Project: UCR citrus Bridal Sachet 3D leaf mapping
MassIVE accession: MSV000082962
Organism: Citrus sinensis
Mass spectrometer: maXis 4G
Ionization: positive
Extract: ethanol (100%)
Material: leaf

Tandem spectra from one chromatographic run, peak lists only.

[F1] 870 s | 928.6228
131.068		5.6
133.085		8.3
165.092		5.6
216.943		4.5
226.947		8.7
233.189		23.5
277.216		19.7
281.005		4.6
311.302		7.5
537.335		4.6
595.329		4.2
757.472		14.6
758.495		4.4
801.515		10.8
861.503		4.2
911.598		11.5
912.606		7.9
928.624		100.0

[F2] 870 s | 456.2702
89.057		6.7
165.088		3.9
188.103		13.9
202.898		3.9
210.118		6.5
216.928		4.2
232.130		6.0
233.185		5.3
257.141		4.7
277.204		4.5
298.172		4.6
299.168		4.1
389.221		14.6
407.211		6.2
445.268		4.5
447.956		4.9
453.794		7.2
456.269		100.0

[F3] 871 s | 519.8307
89.059		100.0
121.065		35.8
133.079		59.4
134.086		39.6
147.084		74.5
177.111		92.4
191.103		43.4
233.188		61.3
293.204		35.8
449.289		55.7
452.784		47.2
503.304		56.6
508.840		82.1
509.834		49.0
511.320		77.3
511.822		60.4
516.783		50.9
517.322		37.7

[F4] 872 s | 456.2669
133.084		6.0
143.042		4.2
144.080		3.8
188.060		4.5
197.105		6.6
221.130		3.8
282.180		3.9
304.196		7.1
305.190		5.0
348.211		9.9
389.213		6.7
389.721		7.8
445.285		14.6
451.199		4.1
453.204		4.9
453.802		5.0
454.213		7.3
456.269		100.0

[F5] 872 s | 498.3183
89.059		13.4
90.975		8.4
121.065		5.7
133.084		17.2
226.951		26.4
277.217		7.2
321.246		5.9
326.207		6.4
430.756		6.1
431.267		8.7
433.241		9.2
433.736		5.5
486.822		5.7
489.296		8.2
489.817		5.4
495.319		100.0
496.319		29.3
498.316		7.6

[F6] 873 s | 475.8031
89.058		74.9
122.069		33.2
134.089		37.2
166.088		70.8
177.110		100.0
188.103		42.2
200.948		49.2
209.116		37.7
221.136		44.2
233.188		41.7
277.212		52.2
326.201		41.2
363.176		29.2
411.223		55.3
459.276		67.3
467.292		38.7
467.793		50.2
475.810		42.7

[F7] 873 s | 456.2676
82.944		5.3
89.059		8.6
113.130		9.7
133.080		5.1
177.107		14.8
187.068		6.0
188.104		10.3
209.077		7.8
226.942		5.3
232.128		5.8
254.144		9.9
276.158		7.8
287.138		11.9
304.693		6.4
384.282		5.8
407.196		11.5
453.789		11.3
456.268		100.0

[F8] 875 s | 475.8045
89.057		95.2
133.084		84.1
166.088		53.1
177.107		40.1
188.102		29.0
232.125		27.1
233.188		45.9
254.145		27.1
276.160		54.1
277.214		53.6
408.753		43.0
411.227		28.0
411.725		27.5
459.277		100.0
464.811		79.2
467.283		30.4
472.757		33.3
473.324		36.7

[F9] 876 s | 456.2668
80.950		6.9
133.085		23.9
144.075		7.9
158.971		12.2
166.092		29.8
172.063		7.2
208.934		6.7
215.082		8.6
276.146		8.1
389.716		12.9
445.281		7.4
445.333		7.9
445.780		6.7
449.260		7.6
453.273		9.1
453.793		9.3
454.212		9.3
456.271		100.0

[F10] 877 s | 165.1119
107.062		15.0
120.096		3.5
121.061		3.3
124.085		32.2
148.086		39.1
149.079		3.2
165.110		100.0

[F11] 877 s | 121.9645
97.965		5.0
121.963		100.0

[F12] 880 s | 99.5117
78.997		3.1
88.003		19.9
89.004		3.0
93.935		3.0
97.009		100.0
97.078		3.8
98.009		26.9

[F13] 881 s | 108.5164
88.999		30.1
93.018		45.8
97.008		43.4
98.013		100.0
106.014		63.9

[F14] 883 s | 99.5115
78.998		5.2
79.995		16.9
87.000		10.8
88.008		9.6
89.000		17.2
90.947		12.8
97.009		100.0
98.010		19.8

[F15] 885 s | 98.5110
78.000		11.3
78.999		3.3
86.006		5.3
87.003		100.0
87.064		3.5
90.947		4.8
93.979		4.0
96.009		44.8
97.010		13.2

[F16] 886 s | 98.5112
77.997		7.5
78.999		3.1
86.006		3.2
87.003		100.0
87.047		3.3
90.945		5.9
96.008		94.6
96.950		3.6
97.009		11.3

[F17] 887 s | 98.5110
77.998		10.0
78.999		4.6
87.003		100.0
87.060		4.9
87.092		3.5
88.002		12.1
90.929		3.1
96.008		93.7
97.009		8.5

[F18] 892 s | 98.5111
77.998		3.4
87.004		96.7
95.012		3.4
96.008		100.0

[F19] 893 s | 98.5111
77.997		8.2
87.003		100.0
88.006		6.4
95.011		4.4
96.008		85.5

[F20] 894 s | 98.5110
77.998		5.2
86.006		3.7
87.004		100.0
90.948		3.3
96.008		78.5

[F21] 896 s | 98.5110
87.003		91.2
90.946		6.8
96.009		100.0
97.009		3.6

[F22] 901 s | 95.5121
78.998		5.1
86.007		29.4
87.004		100.0
87.078		9.7
88.006		5.7
89.004		14.6
90.947		8.6
